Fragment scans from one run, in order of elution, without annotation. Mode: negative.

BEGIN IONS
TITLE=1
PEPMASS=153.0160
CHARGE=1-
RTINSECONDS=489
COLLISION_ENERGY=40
53.6417 70
133.0097 999
153.0160 259
END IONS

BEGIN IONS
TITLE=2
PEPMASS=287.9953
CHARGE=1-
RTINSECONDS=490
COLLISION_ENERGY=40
50.7322 266
53.2602 238
57.1952 240
59.0139 999
69.4813 228
74.4531 225
96.7070 243
97.5724 252
114.1807 313
185.0287 259
END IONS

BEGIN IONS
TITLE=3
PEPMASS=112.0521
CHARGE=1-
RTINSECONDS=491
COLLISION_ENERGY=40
55.3761 25
58.7257 25
60.5765 21
62.7508 24
71.0320 25
94.4189 28
112.0520 999
END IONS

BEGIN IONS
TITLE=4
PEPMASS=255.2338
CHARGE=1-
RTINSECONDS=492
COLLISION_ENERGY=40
240.0637 7
255.2338 999
END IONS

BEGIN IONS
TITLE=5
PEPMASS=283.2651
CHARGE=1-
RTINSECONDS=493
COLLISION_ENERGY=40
73.0791 5
283.2650 999
END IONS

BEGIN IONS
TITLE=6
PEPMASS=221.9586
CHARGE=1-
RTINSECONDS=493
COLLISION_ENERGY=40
59.0140 999
177.9680 601
END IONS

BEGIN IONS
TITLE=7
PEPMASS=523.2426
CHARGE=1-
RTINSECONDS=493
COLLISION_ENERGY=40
82.0675 843
126.0682 860
130.0337 976
157.9965 903
237.8272 819
391.4142 999
479.2096 986
END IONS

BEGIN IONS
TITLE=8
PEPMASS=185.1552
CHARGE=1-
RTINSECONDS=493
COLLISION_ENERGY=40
99.9264 518
185.1557 999
END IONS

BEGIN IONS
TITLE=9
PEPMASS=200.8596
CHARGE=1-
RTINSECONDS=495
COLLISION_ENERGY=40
59.0140 187
99.9261 999
100.9261 34
200.8597 690
END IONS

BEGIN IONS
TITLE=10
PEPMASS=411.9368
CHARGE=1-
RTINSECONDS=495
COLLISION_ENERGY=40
59.0139 999
74.0267 370
113.8516 429
234.9774 505
235.9738 567
END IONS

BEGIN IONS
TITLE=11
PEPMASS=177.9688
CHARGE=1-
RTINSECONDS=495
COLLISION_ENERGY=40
59.0141 999
90.9237 75
150.9342 37
END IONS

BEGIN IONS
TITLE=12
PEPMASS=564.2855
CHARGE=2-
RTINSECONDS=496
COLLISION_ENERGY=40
84.8886 727
101.1431 895
130.0891 762
259.4095 825
265.1074 828
293.0831 705
293.9433 738
407.3274 700
986.8029 999
1037.6659 820
END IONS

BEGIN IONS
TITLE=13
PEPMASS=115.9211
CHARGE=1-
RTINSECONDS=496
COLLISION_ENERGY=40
99.9261 414
100.9262 13
115.9210 999
END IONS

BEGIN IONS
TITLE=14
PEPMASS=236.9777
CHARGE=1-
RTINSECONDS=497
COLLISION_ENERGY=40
59.0140 999
60.0174 72
150.9350 43
209.9484 50
END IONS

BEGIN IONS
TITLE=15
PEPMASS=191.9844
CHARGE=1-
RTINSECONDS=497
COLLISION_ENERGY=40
59.0140 999
107.9267 69
END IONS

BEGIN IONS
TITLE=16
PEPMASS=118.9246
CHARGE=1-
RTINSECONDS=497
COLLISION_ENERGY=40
70.9373 12
99.9259 30
101.9242 94
101.9308 21
118.9248 999
END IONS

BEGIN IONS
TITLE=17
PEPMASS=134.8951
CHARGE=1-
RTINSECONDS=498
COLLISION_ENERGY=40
61.0719 8
88.1227 8
99.9263 55
133.1203 8
134.8951 999
END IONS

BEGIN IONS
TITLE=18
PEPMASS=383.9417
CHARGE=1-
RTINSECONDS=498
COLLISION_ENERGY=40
59.0140 999
97.0842 250
193.9642 293
235.9741 574
302.3017 260
338.8976 239
END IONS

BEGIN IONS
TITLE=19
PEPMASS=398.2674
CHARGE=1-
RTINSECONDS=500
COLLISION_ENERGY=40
59.0141 999
103.0179 320
112.6671 326
114.7142 325
236.4962 446
338.2449 921
END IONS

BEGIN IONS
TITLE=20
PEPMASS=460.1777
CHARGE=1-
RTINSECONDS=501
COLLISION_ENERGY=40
53.0592 651
202.9688 504
224.2068 598
306.0767 999
END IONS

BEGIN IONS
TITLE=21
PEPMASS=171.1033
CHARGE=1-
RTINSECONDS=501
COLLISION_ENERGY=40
127.1134 86
171.1031 999
END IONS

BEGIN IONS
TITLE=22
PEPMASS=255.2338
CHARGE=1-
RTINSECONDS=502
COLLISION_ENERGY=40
63.8081 12
255.2338 999
END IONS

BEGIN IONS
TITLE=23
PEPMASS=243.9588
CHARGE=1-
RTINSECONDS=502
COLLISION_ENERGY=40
116.8622 117
141.9296 311
142.9255 999
243.9587 450
END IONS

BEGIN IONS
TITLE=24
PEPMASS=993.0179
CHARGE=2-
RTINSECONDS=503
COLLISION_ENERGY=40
185.4696 382
199.3055 379
292.4057 399
352.1996 385
971.0001 845
971.4976 999
993.0084 907
1316.2681 543
1678.4202 557
END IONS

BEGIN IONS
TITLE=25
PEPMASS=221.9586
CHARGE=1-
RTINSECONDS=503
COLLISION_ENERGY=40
59.0139 999
157.2042 342
177.9684 870
192.8582 312
215.0090 314
END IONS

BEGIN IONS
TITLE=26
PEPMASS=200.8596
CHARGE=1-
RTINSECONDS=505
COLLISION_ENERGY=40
59.0141 170
99.9261 999
100.9263 36
200.8597 728
END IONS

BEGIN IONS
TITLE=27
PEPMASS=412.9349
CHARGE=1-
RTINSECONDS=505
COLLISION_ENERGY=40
59.0141 999
103.0093 517
213.8732 549
229.1751 502
272.1484 546
302.2765 963
320.1022 578
END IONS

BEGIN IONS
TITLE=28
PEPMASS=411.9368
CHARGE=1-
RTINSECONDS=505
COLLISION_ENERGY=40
59.0139 999
72.0113 246
235.9741 587
295.9887 352
END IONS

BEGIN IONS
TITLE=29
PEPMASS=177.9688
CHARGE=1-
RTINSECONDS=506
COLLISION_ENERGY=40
59.0141 999
90.9238 39
END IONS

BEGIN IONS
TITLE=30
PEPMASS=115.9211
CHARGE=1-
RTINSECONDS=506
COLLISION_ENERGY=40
99.9261 412
115.9210 999
END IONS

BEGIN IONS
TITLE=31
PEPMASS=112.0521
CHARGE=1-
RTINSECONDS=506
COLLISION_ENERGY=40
50.3138 20
73.1277 23
80.8455 24
112.0520 999
END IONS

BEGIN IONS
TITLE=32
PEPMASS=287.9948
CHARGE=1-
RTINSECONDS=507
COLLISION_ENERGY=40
59.0138 999
110.0946 300
149.1232 286
172.1472 260
172.8836 230
END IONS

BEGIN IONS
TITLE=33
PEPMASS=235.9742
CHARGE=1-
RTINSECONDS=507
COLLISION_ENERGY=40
59.0140 999
191.9846 83
235.9741 52
END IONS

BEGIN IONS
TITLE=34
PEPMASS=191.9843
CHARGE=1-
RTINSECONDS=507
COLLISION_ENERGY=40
59.0140 999
107.9266 62
END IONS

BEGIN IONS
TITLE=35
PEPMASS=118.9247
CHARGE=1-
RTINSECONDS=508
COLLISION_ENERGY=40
57.0701 10
67.9410 11
81.0999 11
99.9259 19
101.9245 88
101.9312 18
102.9306 11
118.9248 999
END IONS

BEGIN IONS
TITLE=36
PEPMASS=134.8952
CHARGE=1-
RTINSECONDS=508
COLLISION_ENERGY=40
50.9025 7
72.0729 8
99.9261 50
134.8951 999
END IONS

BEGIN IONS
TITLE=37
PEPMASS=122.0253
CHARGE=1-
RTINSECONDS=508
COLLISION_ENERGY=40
66.0350 502
93.0862 81
94.0301 986
114.9215 87
122.0251 999
END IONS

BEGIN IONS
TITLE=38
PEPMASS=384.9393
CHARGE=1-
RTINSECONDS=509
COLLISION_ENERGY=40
59.0140 999
207.9806 180
236.9740 275
302.2872 342
364.1040 188
END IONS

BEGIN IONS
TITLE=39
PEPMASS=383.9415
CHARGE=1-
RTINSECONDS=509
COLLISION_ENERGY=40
59.0139 999
97.0438 190
193.9648 241
235.9734 461
244.1523 175
END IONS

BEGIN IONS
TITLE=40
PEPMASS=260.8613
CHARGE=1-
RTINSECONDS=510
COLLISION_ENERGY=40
75.9992 155
80.9343 177
129.0210 211
130.0176 999
131.0137 321
142.9253 748
212.7643 194
242.8500 396
260.8598 428
END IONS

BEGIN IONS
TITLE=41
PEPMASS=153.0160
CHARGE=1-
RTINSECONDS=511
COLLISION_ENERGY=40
73.3208 75
88.5813 74
89.6960 75
112.1385 69
133.0098 999
153.0164 259
END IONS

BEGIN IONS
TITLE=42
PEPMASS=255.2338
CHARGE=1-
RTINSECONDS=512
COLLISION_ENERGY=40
237.2220 6
255.2338 999
END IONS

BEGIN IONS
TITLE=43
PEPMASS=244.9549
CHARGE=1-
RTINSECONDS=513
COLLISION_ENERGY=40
142.9257 999
143.9256 97
189.9285 84
244.9558 475
END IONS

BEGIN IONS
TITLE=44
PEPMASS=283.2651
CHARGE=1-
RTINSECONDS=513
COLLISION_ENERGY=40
101.8568 5
283.2651 999
END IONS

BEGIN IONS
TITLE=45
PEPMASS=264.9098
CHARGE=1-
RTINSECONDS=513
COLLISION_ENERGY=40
56.9097 319
131.0141 483
133.0099 651
134.1667 282
142.9257 999
264.9124 919
END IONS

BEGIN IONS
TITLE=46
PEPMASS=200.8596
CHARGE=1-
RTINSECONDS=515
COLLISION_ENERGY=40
59.0141 174
99.9262 999
100.9263 36
200.8597 673
END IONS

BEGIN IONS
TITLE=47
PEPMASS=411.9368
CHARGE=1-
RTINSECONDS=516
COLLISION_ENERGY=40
59.0141 999
107.0507 306
177.1834 351
235.9745 502
302.2753 335
END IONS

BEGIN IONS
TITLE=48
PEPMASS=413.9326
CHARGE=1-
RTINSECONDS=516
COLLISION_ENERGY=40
57.0707 682
59.0141 721
183.1448 754
195.8895 999
235.9750 828
382.1104 714
END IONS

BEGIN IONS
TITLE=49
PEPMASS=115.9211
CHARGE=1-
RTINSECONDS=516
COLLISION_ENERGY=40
99.9261 409
100.9264 13
115.9210 999
END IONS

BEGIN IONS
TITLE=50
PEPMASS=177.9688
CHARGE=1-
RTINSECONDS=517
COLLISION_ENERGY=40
59.0141 999
END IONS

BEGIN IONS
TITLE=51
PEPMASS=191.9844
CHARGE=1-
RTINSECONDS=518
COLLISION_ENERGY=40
59.0140 999
107.9267 64
END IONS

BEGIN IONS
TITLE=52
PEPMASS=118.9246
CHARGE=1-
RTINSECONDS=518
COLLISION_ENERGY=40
99.9258 28
101.9243 78
101.9306 15
108.0723 9
118.9248 999
END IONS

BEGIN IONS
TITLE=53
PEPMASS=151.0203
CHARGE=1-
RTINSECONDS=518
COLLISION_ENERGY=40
73.0729 195
108.0221 223
131.0147 999
132.0132 406
136.0170 604
151.0212 221
END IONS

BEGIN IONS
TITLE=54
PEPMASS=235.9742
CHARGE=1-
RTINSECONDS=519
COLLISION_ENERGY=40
59.0140 999
191.9846 80
235.9741 53
END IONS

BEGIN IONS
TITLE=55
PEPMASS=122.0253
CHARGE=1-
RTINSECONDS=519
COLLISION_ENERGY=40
66.0350 439
94.0301 999
101.1354 106
122.0250 874
END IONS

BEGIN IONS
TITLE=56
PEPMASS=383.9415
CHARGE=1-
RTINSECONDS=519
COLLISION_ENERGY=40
59.0138 999
66.9205 201
235.9735 387
283.0167 207
328.9440 206
END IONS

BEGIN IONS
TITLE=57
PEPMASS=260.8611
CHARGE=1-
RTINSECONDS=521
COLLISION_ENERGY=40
113.0325 183
129.0222 208
130.0175 999
131.0138 261
142.9254 995
217.0355 219
218.0331 176
229.0409 211
242.8504 344
260.8616 508
END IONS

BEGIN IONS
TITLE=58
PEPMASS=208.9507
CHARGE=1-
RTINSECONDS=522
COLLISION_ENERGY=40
58.9195 215
59.0141 412
66.9373 237
67.9632 220
99.9949 215
107.8533 219
107.9269 727
170.8782 218
178.9119 999
208.9513 709
END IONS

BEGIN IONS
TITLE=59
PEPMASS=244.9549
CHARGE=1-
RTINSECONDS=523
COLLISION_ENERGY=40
59.4164 74
85.2265 67
123.3928 72
125.2206 64
142.9253 999
244.9558 539
END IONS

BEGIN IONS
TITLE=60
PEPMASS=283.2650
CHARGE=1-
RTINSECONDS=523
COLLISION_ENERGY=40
283.1714 10
283.2650 999
283.3403 9
END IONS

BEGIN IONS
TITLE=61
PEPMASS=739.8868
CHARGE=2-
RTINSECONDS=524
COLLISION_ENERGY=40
115.9026 600
162.8778 614
302.2572 501
302.3010 999
307.7821 539
336.3475 662
733.6920 657
END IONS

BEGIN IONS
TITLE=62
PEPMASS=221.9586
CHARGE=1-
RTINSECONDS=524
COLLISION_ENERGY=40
59.0141 999
126.0713 329
177.9678 709
207.0877 315
END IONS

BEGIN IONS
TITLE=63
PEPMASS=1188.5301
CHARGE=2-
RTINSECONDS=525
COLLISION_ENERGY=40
179.5066 307
188.6296 303
197.6732 301
575.0526 292
650.3307 351
749.8463 350
1081.9598 298
1082.2256 304
1167.5259 361
1179.5214 537
1180.0183 667
1180.5275 493
1188.5245 999
2050.7214 327
END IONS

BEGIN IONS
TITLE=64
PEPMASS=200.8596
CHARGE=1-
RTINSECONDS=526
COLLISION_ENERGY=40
59.0141 148
99.9261 999
100.9263 33
200.8597 701
END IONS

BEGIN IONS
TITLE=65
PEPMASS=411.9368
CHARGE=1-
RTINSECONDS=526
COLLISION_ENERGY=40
59.0140 999
61.0511 314
99.8704 348
105.9040 286
235.9734 576
302.2865 347
END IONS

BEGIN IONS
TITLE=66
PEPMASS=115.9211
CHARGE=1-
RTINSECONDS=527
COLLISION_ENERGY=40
99.9261 407
115.9210 999
END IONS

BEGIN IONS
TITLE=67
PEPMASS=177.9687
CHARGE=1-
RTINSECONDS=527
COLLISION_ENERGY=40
59.0141 999
90.9237 50
150.9354 40
END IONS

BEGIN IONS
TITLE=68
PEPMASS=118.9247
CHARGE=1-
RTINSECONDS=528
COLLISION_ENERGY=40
95.9628 9
99.9262 22
101.1388 12
101.9243 72
101.9307 14
102.9305 9
118.9247 999
END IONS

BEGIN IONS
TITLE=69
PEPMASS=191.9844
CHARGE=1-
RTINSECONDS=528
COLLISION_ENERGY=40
59.0140 999
107.9263 58
END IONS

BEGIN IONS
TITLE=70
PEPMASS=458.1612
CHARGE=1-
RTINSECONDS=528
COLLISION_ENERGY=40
56.9561 875
143.0468 810
215.9441 834
216.2407 840
250.2871 999
END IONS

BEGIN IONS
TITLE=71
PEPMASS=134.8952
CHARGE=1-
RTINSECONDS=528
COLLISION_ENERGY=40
99.9262 37
134.8951 999
END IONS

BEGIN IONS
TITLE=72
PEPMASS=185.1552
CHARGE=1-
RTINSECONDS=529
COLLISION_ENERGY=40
99.9264 333
185.1560 999
END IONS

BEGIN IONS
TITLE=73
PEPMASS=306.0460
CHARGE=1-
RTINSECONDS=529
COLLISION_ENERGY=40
52.8513 752
62.3519 915
87.0100 779
97.4601 843
139.0156 938
185.4268 839
225.3872 999
END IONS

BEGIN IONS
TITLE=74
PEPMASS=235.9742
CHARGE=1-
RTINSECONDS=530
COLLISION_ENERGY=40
59.0140 999
191.9847 76
208.9508 30
235.9741 54
END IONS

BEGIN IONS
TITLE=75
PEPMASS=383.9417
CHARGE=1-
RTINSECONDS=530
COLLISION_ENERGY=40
59.0140 999
165.9230 216
193.9642 415
207.9789 275
208.9528 261
235.9750 387
303.1962 198
END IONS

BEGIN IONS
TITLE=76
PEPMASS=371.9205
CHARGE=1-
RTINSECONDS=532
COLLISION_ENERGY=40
54.9772 150
59.0140 999
149.1293 167
155.0846 165
193.9646 395
207.0213 166
235.9737 371
END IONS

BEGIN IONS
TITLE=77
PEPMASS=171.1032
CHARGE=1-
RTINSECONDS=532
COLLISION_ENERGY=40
127.1140 87
171.1033 999
END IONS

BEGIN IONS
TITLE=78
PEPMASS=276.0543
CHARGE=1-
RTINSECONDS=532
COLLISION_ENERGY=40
61.9474 768
63.1584 905
65.6647 875
66.7708 861
76.1684 999
78.4496 714
78.9917 733
102.6552 858
111.6027 807
136.1276 937
213.6227 884
END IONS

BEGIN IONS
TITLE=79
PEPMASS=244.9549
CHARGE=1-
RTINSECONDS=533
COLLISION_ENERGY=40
61.9168 54
95.1010 56
142.9254 999
244.9553 533
END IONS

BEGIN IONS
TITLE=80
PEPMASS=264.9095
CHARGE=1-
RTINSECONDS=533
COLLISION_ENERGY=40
104.0339 203
131.0144 219
133.0095 678
142.9252 999
264.9107 755
END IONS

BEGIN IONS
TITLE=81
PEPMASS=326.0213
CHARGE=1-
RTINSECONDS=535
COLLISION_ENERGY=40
59.0140 166
105.0720 122
149.0613 999
150.0652 98
326.0245 108
END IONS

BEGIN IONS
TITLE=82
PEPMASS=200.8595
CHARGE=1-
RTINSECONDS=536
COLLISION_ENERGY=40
59.0141 118
99.9261 999
100.9263 34
200.8597 737
END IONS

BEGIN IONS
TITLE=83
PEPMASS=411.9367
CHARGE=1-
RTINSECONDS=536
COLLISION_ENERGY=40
59.0139 999
186.1861 629
222.0752 586
224.0559 530
275.0181 508
END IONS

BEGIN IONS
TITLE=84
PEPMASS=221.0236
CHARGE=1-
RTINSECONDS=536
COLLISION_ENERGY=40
59.0140 137
74.0410 70
87.0069 73
89.0027 78
177.9679 87
221.0236 999
END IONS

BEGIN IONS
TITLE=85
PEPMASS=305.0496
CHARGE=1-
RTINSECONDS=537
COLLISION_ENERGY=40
84.5567 999
126.2759 948
END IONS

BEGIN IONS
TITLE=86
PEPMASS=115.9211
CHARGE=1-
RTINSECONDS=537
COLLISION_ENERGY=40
99.9261 408
100.9263 13
115.9210 999
END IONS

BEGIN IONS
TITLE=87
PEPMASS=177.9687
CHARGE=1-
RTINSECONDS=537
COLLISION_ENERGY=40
59.0140 999
68.5289 34
90.9243 35
105.5995 32
150.8099 35
END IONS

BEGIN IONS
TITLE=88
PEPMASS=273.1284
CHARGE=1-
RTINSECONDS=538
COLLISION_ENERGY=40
89.7836 667
120.6048 632
153.3009 571
156.8589 701
271.5029 599
273.1285 999
END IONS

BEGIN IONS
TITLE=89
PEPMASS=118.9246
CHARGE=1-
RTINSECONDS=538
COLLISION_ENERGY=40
72.9977 8
99.9260 17
101.9241 80
101.9305 12
118.9247 999
END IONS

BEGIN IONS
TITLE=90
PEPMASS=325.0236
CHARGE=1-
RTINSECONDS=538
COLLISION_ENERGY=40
63.1856 121
149.0614 999
257.4532 147
305.7625 158
END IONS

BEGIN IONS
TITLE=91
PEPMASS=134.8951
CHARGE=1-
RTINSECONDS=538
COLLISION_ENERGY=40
99.9262 52
134.8950 999
END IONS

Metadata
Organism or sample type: Mus musculus
Mass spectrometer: Thermo Q Exactive HF hybrid Orbitrap
Sample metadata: genotype: Shank3b knockout; material: anterior cingulate cortex; treatment: KO; chromatography: Reversed phase; Thermo Hypersil GOLD aQ (100 x 2.1mm,1.9um)
Dataset: Metabolic analysis of Anterior Cingulate Cortex in two Autism Spectrum Disorder mouse models
Accession: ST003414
